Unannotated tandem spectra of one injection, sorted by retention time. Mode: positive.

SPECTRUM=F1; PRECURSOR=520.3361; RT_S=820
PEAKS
(91.0717,16); (121.0606,24); (133.0825,28); (144.0775,19); (147.0788,29)
(175.0884,16); (177.1152,36); (188.0987,19); (190.9055,34); (218.9185,18)
(221.1376,34); (231.1987,18); (254.1551,23); (277.2294,17); (282.1952,18)
(298.1961,21); (315.2131,19); (322.2506,18); (348.2223,19); (386.7396,17)
(391.2223,17); (452.7761,19); (455.2581,19); (503.3058,40); (511.3170,49)
(512.3302,37); (517.4163,16); (520.3406,100)

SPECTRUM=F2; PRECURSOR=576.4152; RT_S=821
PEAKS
(89.0558,6); (121.0621,3); (133.0848,7); (147.0794,2); (165.0904,3)
(177.1120,5); (221.1382,1); (233.1907,9); (234.1947,2); (277.2184,8)
(278.2225,1); (321.2453,2); (447.2625,6); (448.2675,1); (559.3884,42)
(560.3919,13); (561.3938,3); (576.4149,100)

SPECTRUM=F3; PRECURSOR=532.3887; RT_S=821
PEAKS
(89.0560,13); (121.0624,8); (133.0837,12); (147.0799,3); (165.0907,9)
(177.1122,7); (209.1180,2); (221.1385,3); (233.1908,15); (234.1945,4)
(277.2175,15); (278.2256,3); (321.2461,3); (403.2350,14); (404.2385,5)
(515.3623,67); (516.3653,23); (517.3636,4); (532.3884,100)

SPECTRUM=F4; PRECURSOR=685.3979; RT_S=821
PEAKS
(151.0528,1); (201.1163,1); (216.9201,1); (223.0985,1); (225.0465,2)
(239.0902,2); (241.0967,1); (283.2657,3); (284.2609,2); (348.8923,1)
(357.0792,1); (358.8162,1); (361.1745,2); (367.2802,1); (415.3459,1)
(420.2722,1); (457.0338,1); (478.2804,1); (481.2607,1); (516.2484,1)
(525.2835,2); (614.3696,2); (625.3893,3); (626.3998,3); (680.9724,1)
(682.5526,2); (683.4041,13); (685.3992,100)

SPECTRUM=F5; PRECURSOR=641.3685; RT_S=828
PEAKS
(99.0711,1); (147.0989,2); (148.0884,1); (195.1480,2); (197.9722,1)
(230.1171,1); (257.9641,2); (265.9515,1); (267.1885,2); (269.0322,1)
(273.1841,2); (298.2800,1); (306.7991,2); (312.1384,1); (313.2596,1)
(392.1817,1); (463.3654,1); (478.8034,1); (505.3419,2); (523.3109,1)
(525.3063,1); (563.3380,1); (572.3406,1); (581.3751,2); (638.3946,1)
(638.9966,1); (639.3743,13); (641.3716,100)

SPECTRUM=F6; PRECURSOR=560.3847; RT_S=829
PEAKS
(89.0565,60); (107.0660,10); (127.0353,12); (133.0861,14); (165.0912,21)
(175.1007,13); (177.1112,10); (187.1161,11); (190.0441,11); (190.9014,10)
(209.1133,13); (232.1284,10); (233.1887,21); (277.2225,19); (299.0667,11)
(349.2249,11); (449.2596,12); (488.2683,14); (493.3065,32); (515.3649,14)
(516.3684,14); (539.2821,11); (547.3250,13); (553.3709,18); (555.3463,12)
(557.5035,14); (558.3584,10); (560.3854,100)

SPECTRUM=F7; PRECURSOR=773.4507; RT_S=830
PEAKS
(118.0916,3); (226.9502,2); (234.0212,2); (242.8362,3); (283.2781,3)
(303.1371,3); (345.9626,3); (361.2376,3); (456.7727,3); (504.3075,3)
(509.9613,2); (537.3431,4); (538.3432,2); (556.8419,2); (581.3616,3)
(581.3987,4); (625.4009,3); (635.2004,2); (713.4427,11); (714.4613,6)
(769.4897,2); (770.5212,3); (770.6224,7); (771.3235,4); (771.3741,3)
(771.4489,15); (771.6568,2); (773.4520,100)

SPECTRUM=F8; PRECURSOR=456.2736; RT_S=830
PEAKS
(80.9450,7); (89.0563,16); (144.0775,5); (159.1039,5); (165.0898,7)
(166.0860,4); (177.1133,4); (188.1012,4); (209.1410,4); (216.9236,5)
(232.1313,8); (233.1933,5); (254.1557,5); (283.1841,4); (298.1729,4)
(304.1882,4); (313.1214,4); (326.2149,9); (335.2190,4); (348.2221,7)
(379.2519,4); (407.1977,4); (445.2791,12); (446.2961,6); (451.2285,7)
(454.2126,7); (454.3042,9); (456.2713,100)

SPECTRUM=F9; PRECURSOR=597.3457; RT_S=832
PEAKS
(89.0557,1); (90.9739,1); (125.0182,1); (131.0700,1); (221.1399,1)
(246.0670,2); (255.0610,1); (277.2274,1); (301.2745,1); (305.1444,1)
(309.2036,1); (352.8621,1); (360.9455,1); (374.1806,2); (391.9323,1)
(399.2291,1); (409.8870,1); (452.1762,1); (484.9871,1); (500.8046,2)
(527.8300,1); (537.3453,4); (552.9367,1); (594.3487,1); (595.2850,1)
(595.3513,17); (595.8406,1); (597.3471,100)

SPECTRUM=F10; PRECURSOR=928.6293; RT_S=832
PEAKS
(87.0286,5); (121.0608,8); (131.0656,7); (133.0840,11); (165.0875,12)
(172.1246,6); (177.1267,5); (233.1876,17); (271.1518,6); (277.2191,9)
(321.2251,5); (463.2769,5); (516.2978,5); (522.8182,5); (625.3965,8)
(655.8623,5); (669.4218,9); (670.4315,11); (683.3867,8); (757.4800,58)
(758.4810,37); (801.5015,7); (802.5042,8); (845.5456,7); (911.5996,11)
(912.5932,8); (926.5317,5); (928.6269,100)

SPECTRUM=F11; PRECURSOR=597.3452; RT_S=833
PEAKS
(90.9699,1); (132.9780,2); (138.9083,1); (158.9797,1); (184.8901,1)
(206.8931,1); (219.0947,1); (221.1396,2); (226.9516,5); (271.2655,1)
(275.1071,1); (283.2495,1); (294.9425,1); (295.0776,1); (299.1893,1)
(300.8988,1); (310.3087,1); (362.2248,2); (362.9370,1); (430.9681,1)
(478.2886,1); (478.7817,1); (516.2831,2); (537.3521,1); (538.3458,2)
(595.3506,18); (595.8318,1); (597.3453,100)

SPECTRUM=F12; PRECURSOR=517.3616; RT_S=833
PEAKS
(87.0349,14); (89.0567,59); (114.1264,11); (121.0646,29); (133.0841,100)
(163.0667,11); (165.0873,18); (184.8951,12); (209.1223,17); (210.1108,21)
(221.1514,12); (232.1327,17); (233.1949,47); (276.1518,21); (277.2184,42)
(278.2158,12); (290.1679,13); (321.2481,14); (403.2399,27); (404.1060,11)
(405.2435,11); (453.2764,16); (455.2691,17); (508.8485,20); (511.3209,27)
(511.8192,17); (515.3626,28); (517.3644,15)

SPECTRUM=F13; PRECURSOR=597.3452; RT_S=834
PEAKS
(217.1466,1); (226.9503,2); (241.1043,1); (270.9547,1); (294.1459,1)
(310.2779,1); (379.1337,1); (386.9702,2); (427.1134,1); (438.2378,1)
(463.2513,1); (478.2799,1); (500.3046,2); (500.8136,2); (522.5709,1)
(523.2529,1); (526.2982,1); (536.7893,2); (537.3398,3); (556.2675,1)
(580.3262,1); (594.2659,1); (594.5643,1); (594.6230,1); (595.3513,20)
(595.4119,2); (595.5919,1); (597.3469,100)

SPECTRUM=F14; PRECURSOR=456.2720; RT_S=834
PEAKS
(87.0386,5); (90.9651,5); (164.1116,6); (166.0913,9); (171.0620,6)
(173.9884,6); (185.0765,6); (202.0833,7); (209.1161,5); (233.1309,5)
(233.2159,7); (260.1246,6); (277.2247,5); (303.1431,6); (304.2024,10)
(326.2131,6); (326.7057,6); (336.7027,7); (363.3787,8); (389.2079,15)
(419.2336,6); (441.2970,6); (445.3033,12); (451.2345,8); (452.2043,6)
(453.1553,6); (453.8224,9); (456.2726,100)

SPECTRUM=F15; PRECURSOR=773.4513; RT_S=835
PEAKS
(87.9752,3); (215.0141,3); (224.1314,3); (226.9550,4); (231.0038,3)
(283.2630,13); (284.2740,3); (361.2547,4); (430.0986,3); (438.2562,3)
(440.9187,3); (456.2705,3); (466.7816,3); (501.8040,3); (521.4079,3)
(538.3499,3); (538.7388,3); (581.3865,3); (633.5367,3); (667.4207,3)
(669.4222,3); (713.4329,10); (714.4470,7); (715.4625,5); (770.6368,3)
(771.4470,7); (771.6750,4); (773.4515,100)

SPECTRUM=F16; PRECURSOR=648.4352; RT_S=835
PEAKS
(87.0485,6); (89.0564,10); (135.0527,5); (177.1082,12); (212.1493,5)
(220.9576,6); (233.1873,17); (234.1998,6); (253.0306,6); (265.1651,5)
(277.0822,9); (277.2216,9); (291.9685,6); (297.1819,8); (344.9058,6)
(361.2290,5); (389.2803,5); (410.8761,5); (459.2115,6); (482.9073,6)
(496.8415,5); (563.3733,6); (581.3699,37); (582.3705,8); (583.3902,7)
(620.4364,6); (646.3791,6); (648.4371,100)

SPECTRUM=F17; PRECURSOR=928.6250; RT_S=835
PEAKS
(89.0558,20); (121.0622,14); (133.0831,14); (147.0816,5); (177.1133,7)
(195.1485,5); (233.1900,18); (243.1260,5); (245.1415,5); (259.1272,5)
(265.1809,5); (276.9066,5); (277.2180,17); (290.7228,5); (295.1795,4)
(406.2751,7); (422.2552,5); (611.3394,5); (625.3824,5); (669.4238,8)
(741.4370,5); (757.4744,82); (758.3983,5); (758.4762,31); (759.4788,9)
(801.4951,17); (911.6115,14); (928.6299,100)

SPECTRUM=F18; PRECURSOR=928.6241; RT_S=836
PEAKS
(89.0571,8); (118.0894,5); (133.0833,18); (137.0581,8); (147.0781,5)
(150.0699,4); (165.0914,6); (177.1110,9); (217.9551,5); (233.0732,6)
(233.1915,12); (277.2177,5); (278.2265,9); (321.2501,6); (322.2650,6)
(505.3387,6); (625.3951,13); (713.4448,7); (757.4033,6); (757.4730,61)
(758.4745,29); (759.4814,12); (801.4958,9); (802.5236,6); (845.5233,7)
(889.2742,5); (911.6056,5); (928.6240,100)

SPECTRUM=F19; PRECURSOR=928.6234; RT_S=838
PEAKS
(79.0516,7); (87.0388,6); (89.0420,7); (89.0573,16); (133.0860,10)
(147.0792,14); (177.1114,10); (191.1085,6); (219.1373,7); (233.1857,36)
(234.1980,18); (277.2166,6); (277.2442,8); (279.2307,6); (354.3650,9)
(422.8770,6); (523.1201,7); (612.8936,7); (625.4111,7); (670.4314,10)
(757.4744,95); (758.2656,6); (758.4875,50); (759.5051,8); (801.5000,9)
(911.5879,12); (912.6088,14); (928.6229,100)

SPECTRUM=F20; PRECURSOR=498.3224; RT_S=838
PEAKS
(133.0841,9); (147.0778,3); (210.1201,3); (233.1896,4); (260.1685,4)
(277.2168,6); (439.2425,3); (486.8298,4); (489.3047,4); (494.3344,5)
(495.3239,100); (496.3246,25); (498.3219,3)

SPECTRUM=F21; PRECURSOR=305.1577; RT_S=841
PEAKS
(82.9402,2); (113.0540,3); (169.0028,2); (174.1003,3); (237.9814,2)
(247.1286,3); (266.0784,2); (303.1444,11); (305.1583,100)

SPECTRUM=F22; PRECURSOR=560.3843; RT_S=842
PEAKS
(87.0252,11); (89.0526,25); (129.9818,13); (133.0830,19); (135.0659,11)
(144.0693,11); (155.0305,11); (158.9634,12); (165.0910,26); (166.0882,15)
(186.9933,11); (199.1221,14); (210.1231,16); (222.9753,13); (228.9515,11)
(233.1922,30); (256.9075,11); (276.1803,14); (277.2159,29); (323.7324,12)
(342.7815,13); (354.1909,12); (361.2306,13); (379.8749,12); (493.2908,30)
(493.3237,36); (545.3647,14); (560.3810,100)

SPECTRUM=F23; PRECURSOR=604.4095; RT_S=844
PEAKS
(119.0828,11); (133.0742,9); (165.1404,9); (166.0969,14); (177.1105,23)
(178.1147,11); (195.0001,9); (199.1471,15); (211.1320,16); (233.1877,37)
(254.1511,11); (277.2181,15); (309.1918,11); (345.7448,9); (362.7225,12)
(394.1771,13); (396.8885,8); (420.7889,9); (439.1823,10); (463.2567,10)
(501.2958,12); (537.3370,60); (538.3468,17); (540.1331,10); (589.4209,11)
(596.9071,14); (602.3070,12); (604.4150,100)

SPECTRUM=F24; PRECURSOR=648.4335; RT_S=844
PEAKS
(81.0268,11); (87.0392,10); (121.0591,15); (133.0838,33); (152.1153,10)
(165.0905,26); (172.9803,15); (173.1015,13); (177.0895,11); (198.8764,12)
(217.1737,18); (233.1882,18); (259.2036,10); (277.2259,11); (456.7720,11)
(478.7868,15); (482.8088,11); (500.8087,14); (536.2809,10); (544.3152,10)
(581.3662,100); (582.3743,34); (596.3766,11); (635.3956,11); (645.3739,22)
(645.4379,13); (646.3608,11); (648.4388,78)

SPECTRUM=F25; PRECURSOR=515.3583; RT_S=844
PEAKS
(87.0396,30); (89.0543,53); (121.0618,33); (133.0846,47); (136.0805,12)
(147.0823,13); (165.0888,27); (177.1054,18); (182.9557,16); (203.1557,15)
(209.1195,28); (233.1974,15); (277.2125,43); (287.0676,17); (310.1640,11)
(316.9610,15); (321.2395,18); (323.7302,12); (349.0437,14); (359.2023,14)
(361.7295,13); (397.2531,11); (431.2619,12); (455.2592,12); (486.8345,13)
(508.8362,100); (509.3454,32); (511.3176,22)

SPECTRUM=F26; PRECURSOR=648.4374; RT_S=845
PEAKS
(117.0859,5); (133.0847,10); (143.0649,5); (150.0979,9); (177.1078,7)
(209.1164,5); (222.1547,6); (226.9595,7); (233.1870,6); (235.9557,5)
(277.2155,16); (283.1730,5); (297.2301,6); (311.1247,7); (400.7209,5)
(448.3032,5); (481.2060,5); (538.3435,6); (544.3227,8); (581.1969,5)
(581.3057,6); (581.3691,55); (582.3809,5); (589.3597,5); (644.3727,5)
(645.3737,6); (645.4142,9); (648.4361,100)

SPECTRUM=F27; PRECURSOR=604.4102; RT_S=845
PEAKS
(87.0392,10); (89.0561,35); (121.0622,34); (133.0834,32); (177.1120,15)
(205.1188,11); (224.8633,12); (233.1917,18); (243.0820,13); (278.2212,28)
(294.0701,17); (294.9268,18); (298.9781,16); (376.7909,11); (406.2296,13)
(437.2460,10); (447.2543,10); (453.1919,12); (472.9680,11); (494.2910,13)
(500.2958,14); (537.3386,100); (559.3353,11); (589.4097,12); (596.8974,12)
(599.3843,15); (601.3518,16); (604.4142,97)

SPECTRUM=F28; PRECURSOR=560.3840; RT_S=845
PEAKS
(89.0563,44); (117.0685,23); (133.0820,52); (148.1040,25); (165.0908,64)
(175.1251,23); (177.1246,42); (184.8877,26); (196.9665,26); (232.1378,35)
(255.1598,23); (277.2152,66); (282.6857,29); (293.2051,23); (298.1737,24)
(321.2430,39); (441.2726,30); (447.2639,39); (448.2547,25); (471.3546,23)
(493.3165,100); (499.7931,26); (500.2645,24); (525.2796,24); (530.8668,34)
(544.3547,26); (545.3675,31); (553.8789,24)

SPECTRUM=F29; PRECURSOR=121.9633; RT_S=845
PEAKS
(121.9647,100); (122.0731,9); (122.0943,5)

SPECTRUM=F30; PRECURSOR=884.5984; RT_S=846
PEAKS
(87.0404,3); (89.0564,5); (115.0731,3); (121.0625,3); (133.0860,9)
(133.1040,3); (165.0919,3); (177.1122,4); (218.9157,3); (233.1898,13)
(234.1953,4); (247.1332,2); (277.2122,9); (317.8743,3); (425.7829,2)
(479.2525,2); (551.3095,3); (581.3647,3); (623.3815,3); (713.4476,26)
(714.4376,10); (715.4542,3); (757.4711,4); (801.5009,5); (817.4446,5)
(867.5740,12); (868.5778,8); (884.5995,100)

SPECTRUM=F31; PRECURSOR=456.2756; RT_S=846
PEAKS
(80.9437,3); (90.9700,5); (113.1183,4); (121.0450,4); (133.0808,4)
(144.0570,5); (150.0717,5); (159.0641,3); (188.0997,5); (191.1118,3)
(206.8929,4); (229.0540,4); (233.1932,8); (277.2136,5); (305.1703,4)
(318.9702,4); (326.2209,5); (329.1762,5); (363.1822,4); (389.2225,18)
(412.9457,4); (437.2335,4); (445.7903,6); (446.2738,5); (451.2314,5)
(453.3388,5); (453.7974,3); (456.2699,100)

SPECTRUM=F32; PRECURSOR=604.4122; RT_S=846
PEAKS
(89.0563,23); (103.0351,8); (107.0662,7); (131.0648,7); (133.0846,20)
(149.0059,8); (155.0759,7); (164.0785,7); (177.1105,13); (191.1114,9)
(205.1029,9); (233.1911,11); (265.1659,7); (265.2014,9); (277.2156,16)
(283.1753,7); (303.2252,7); (320.9645,8); (416.9209,7); (447.2564,13)
(500.2896,17); (500.8045,19); (522.7941,13); (522.9958,9); (537.3434,35)
(538.3463,15); (591.3600,10); (604.4131,100)

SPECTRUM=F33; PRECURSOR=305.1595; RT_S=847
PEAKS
(80.9431,2); (82.9439,2); (113.0566,2); (150.0692,4); (158.9625,2)
(236.1694,2); (244.0540,3); (269.1383,3); (303.1229,1); (303.1469,4)
(305.1580,100)

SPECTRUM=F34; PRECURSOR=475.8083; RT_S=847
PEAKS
(89.0536,48); (121.0630,50); (133.0862,40); (140.9730,25); (146.1084,23)
(166.1017,27); (175.0987,32); (177.1137,83); (188.1012,20); (218.1731,32)
(220.9542,24); (226.1175,20); (232.1335,40); (276.1650,24); (283.1828,30)
(327.2056,33); (348.7241,20); (415.2444,23); (459.2878,100); (460.2813,28)
(464.8303,53); (465.3205,44); (465.8070,22); (467.3139,32); (467.7996,35)
(473.2177,22); (473.2744,22); (473.3683,24)

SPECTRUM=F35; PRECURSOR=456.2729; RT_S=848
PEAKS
(113.1318,13); (133.0845,19); (134.0567,9); (144.0795,7); (147.0792,6)
(165.0722,7); (185.0771,6); (188.0416,6); (188.0960,7); (188.8974,7)
(226.9521,8); (233.1995,14); (246.1062,10); (287.1498,6); (304.1993,15)
(320.9661,6); (345.6895,8); (348.1970,6); (363.1855,6); (389.2149,16)
(389.7183,13); (407.2171,9); (415.2361,7); (445.2891,12); (453.8183,8)
(454.2868,12); (456.2757,100)

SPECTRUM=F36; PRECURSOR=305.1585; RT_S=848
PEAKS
(91.0520,4); (118.9689,2); (212.2326,4); (238.0563,3); (303.1375,20)
(305.1589,100)

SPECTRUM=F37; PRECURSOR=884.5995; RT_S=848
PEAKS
(89.0546,6); (121.0600,2); (133.0851,11); (147.0813,5); (175.1113,3)
(177.1127,6); (178.1207,3); (233.1910,9); (255.1579,3); (277.2182,9)
(311.3024,7); (410.3150,3); (447.9147,3); (524.2723,3); (529.3268,4)
(551.3093,3); (670.4202,3); (713.4464,25); (714.4547,6); (715.4618,6)
(757.4451,3); (757.4879,5); (759.4929,3); (801.4986,4); (817.4489,3)
(867.5732,8); (868.5753,11); (884.5986,100)

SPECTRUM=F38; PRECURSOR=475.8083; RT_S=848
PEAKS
(89.0553,79); (97.0966,23); (133.0880,64); (144.0710,19); (165.0893,35)
(178.1126,24); (210.1181,30); (221.1399,31); (233.1765,20); (239.1629,21)
(254.1431,47); (259.2194,25); (265.1697,21); (271.1583,31); (277.2515,20)
(287.1641,19); (304.7041,22); (338.7379,19); (407.2102,18); (409.2583,25)
(411.2359,52); (459.2859,100); (460.2949,49); (465.3149,61); (467.2921,31)
(467.7970,38); (473.3429,38); (475.8140,28)

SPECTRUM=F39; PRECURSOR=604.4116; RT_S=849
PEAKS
(89.0546,29); (91.0560,12); (133.0845,34); (161.0240,10); (185.0430,13)
(201.0270,12); (232.1355,24); (243.1467,12); (261.2130,10); (294.8998,12)
(298.9593,14); (309.1964,10); (313.1682,10); (321.2464,15); (353.2386,11)
(409.7486,14); (447.2668,18); (483.9593,12); (500.3018,24); (500.8000,23)
(537.3497,42); (559.4167,13); (567.3322,18); (600.3370,13); (601.3068,17)
(601.3529,10); (601.5519,11); (604.4099,100)

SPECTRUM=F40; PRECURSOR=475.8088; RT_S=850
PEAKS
(89.0552,19); (121.0668,20); (133.0844,58); (147.0782,33); (177.1144,22)
(188.1050,28); (209.1225,20); (226.1146,16); (232.1358,29); (233.1387,17)
(233.1961,18); (254.1443,16); (304.1885,15); (309.2703,37); (323.7256,16)
(326.2081,16); (411.2340,65); (411.7354,28); (422.2248,17); (459.2859,100)
(460.2817,20); (463.2495,16); (465.2282,15); (465.3160,20); (467.3033,16)
(467.8000,38); (468.2963,20); (474.2841,28)

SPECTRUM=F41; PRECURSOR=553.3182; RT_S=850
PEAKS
(87.0376,2); (114.0602,2); (132.9823,2); (133.0849,2); (166.8617,2)
(191.1059,2); (215.9856,2); (216.9294,2); (256.0199,2); (277.0548,2)
(283.1190,2); (299.0701,2); (303.2295,2); (309.1652,3); (328.9369,2)
(382.9434,2); (420.8804,2); (439.1959,2); (472.0682,2); (493.3054,3)
(494.3006,2); (513.9996,3); (523.3223,2); (537.2997,2); (550.6334,9)
(551.3203,31); (551.6386,8); (553.3184,100)

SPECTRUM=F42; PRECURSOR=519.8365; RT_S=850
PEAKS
(89.0567,100); (131.0648,21); (133.0840,95); (134.0880,24); (175.1007,27)
(177.1127,33); (210.1168,34); (221.1378,49); (232.1324,37); (233.1886,49)
(234.1969,21); (254.1460,24); (270.9590,21); (277.2269,22); (278.2244,25)
(304.2155,21); (305.2057,25); (348.2280,26); (407.1950,32); (423.7743,21)
(455.2551,42); (455.7516,36); (481.3004,26); (503.3082,54); (509.3531,49)
(511.8156,27); (517.3796,68); (519.8351,47)

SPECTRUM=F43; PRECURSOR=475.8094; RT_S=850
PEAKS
(87.0417,18); (89.0565,22); (105.0662,10); (113.0541,11); (113.1286,13)
(121.0619,23); (129.9888,12); (133.0816,33); (134.0889,10); (147.0771,14)
(177.1112,26); (185.0358,10); (188.0956,17); (226.1291,11); (243.1494,10)
(282.1894,12); (326.2080,21); (371.1905,11); (408.7632,17); (409.2442,21)
(411.2320,24); (419.2152,10); (451.2326,21); (459.2837,100); (464.8190,24)
(467.2914,29); (467.7926,18); (475.8084,41)

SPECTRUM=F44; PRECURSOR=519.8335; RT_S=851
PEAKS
(89.0549,78); (133.0875,100); (134.0872,38); (177.1135,47); (232.1291,31)
(233.1923,50); (254.1434,30); (263.1488,21); (277.2198,30); (298.1786,22)
(346.2582,22); (348.7149,20); (449.2979,37); (452.7852,67); (453.2754,33)
(455.2664,39); (455.7584,26); (481.2853,24); (503.3137,80); (504.2954,19)
(505.3101,26); (508.8297,38); (509.3495,56); (511.3164,56); (511.7991,21)
(512.3341,20); (517.3204,20); (517.3560,20)

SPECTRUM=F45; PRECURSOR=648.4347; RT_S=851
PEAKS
(89.0567,37); (102.0556,10); (121.0638,21); (133.0847,22); (147.0784,9)
(177.1139,23); (209.1250,10); (233.1883,28); (253.1437,10); (277.2202,28)
(280.1663,9); (283.1723,12); (284.8261,11); (291.2251,8); (295.6895,8)
(364.2438,11); (388.1070,10); (478.2948,9); (523.3166,12); (525.3598,10)
(557.9164,11); (561.3969,10); (581.3646,77); (582.3676,24); (603.4069,16)
(635.3755,13); (646.1275,9); (648.4420,100)

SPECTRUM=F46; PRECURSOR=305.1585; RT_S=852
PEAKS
(80.9429,3); (201.0025,3); (212.2359,2); (258.9786,1); (303.1466,5)
(305.1595,100)

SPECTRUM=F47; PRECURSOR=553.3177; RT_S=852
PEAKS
(127.0362,3); (147.0041,2); (158.9662,2); (174.9491,2); (215.9938,2)
(216.9323,5); (218.9197,2); (232.0559,3); (233.1751,2); (254.1150,2)
(373.9488,2); (425.8295,2); (478.7754,2); (493.2877,2); (493.3385,2)
(507.2560,2); (507.2912,3); (527.8362,3); (535.3559,2); (549.5936,2)
(550.3188,4); (550.3771,5); (550.6357,19); (551.0838,2); (551.2332,3)
(551.3199,28); (551.6441,2); (553.3190,100)

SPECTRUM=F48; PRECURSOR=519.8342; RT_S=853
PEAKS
(89.0580,78); (113.0628,23); (121.0645,43); (133.0813,67); (134.0872,41)
(147.0770,35); (177.1124,47); (184.8873,27); (210.1173,24); (216.9215,49)
(254.1397,40); (276.1528,27); (277.2142,41); (312.7704,25); (315.2199,43)
(324.9705,25); (348.7267,34); (449.2886,38); (451.2397,25); (453.8030,25)
(455.2542,38); (456.2747,27); (497.2659,36); (503.3147,55); (508.8423,38)
(511.3136,100); (516.3533,31); (517.3628,33)

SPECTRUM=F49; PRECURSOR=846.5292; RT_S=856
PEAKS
(218.0822,3); (233.1880,15); (243.1188,6); (271.1555,3); (272.1563,3)
(273.1346,4); (277.2190,8); (311.2967,92); (312.2987,23); (331.1788,4)
(347.1699,3); (419.2304,6); (435.2361,3); (507.2737,4); (559.5153,4)
(567.2969,4); (595.3337,4); (611.3284,6); (713.4487,13); (842.5763,15)
(842.6810,32); (843.5165,3); (843.5948,6); (843.6810,24); (844.5991,4)
(844.6767,7); (846.5297,100)

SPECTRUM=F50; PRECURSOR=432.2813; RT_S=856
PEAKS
(89.0556,6); (91.0694,7); (133.0844,9); (134.0786,5); (153.0491,7)
(158.9613,6); (184.8991,6); (197.9816,4); (203.0504,6); (207.8718,5)
(219.1870,8); (221.1382,4); (226.9463,17); (294.9384,4); (319.0477,5)
(327.1970,5); (332.1750,6); (357.3163,4); (362.2041,6); (364.2216,4)
(365.2305,6); (366.2220,6); (373.2338,6); (391.0038,6); (393.6602,7)
(398.2127,7); (415.2539,100)

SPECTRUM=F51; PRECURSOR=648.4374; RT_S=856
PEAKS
(80.9451,6); (117.0756,6); (121.0613,8); (133.0832,15); (165.1068,7)
(167.1061,10); (173.0465,6); (173.1249,9); (209.1178,7); (215.1402,7)
(221.1376,11); (233.1930,14); (277.2157,13); (360.0336,6); (450.3026,8)
(457.2649,6); (481.2605,9); (515.3810,7); (544.3242,6); (559.3688,7)
(579.3489,6); (581.3667,48); (582.2624,6); (582.3752,17); (583.3783,6)
(604.4114,6); (645.3649,13); (648.4351,100)

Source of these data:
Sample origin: Citrus sinensis
Instrument: maXis 4G
Study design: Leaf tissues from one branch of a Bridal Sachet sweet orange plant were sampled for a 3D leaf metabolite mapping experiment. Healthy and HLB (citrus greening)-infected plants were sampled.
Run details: material: leaf; extract: ethanol (100%)
Data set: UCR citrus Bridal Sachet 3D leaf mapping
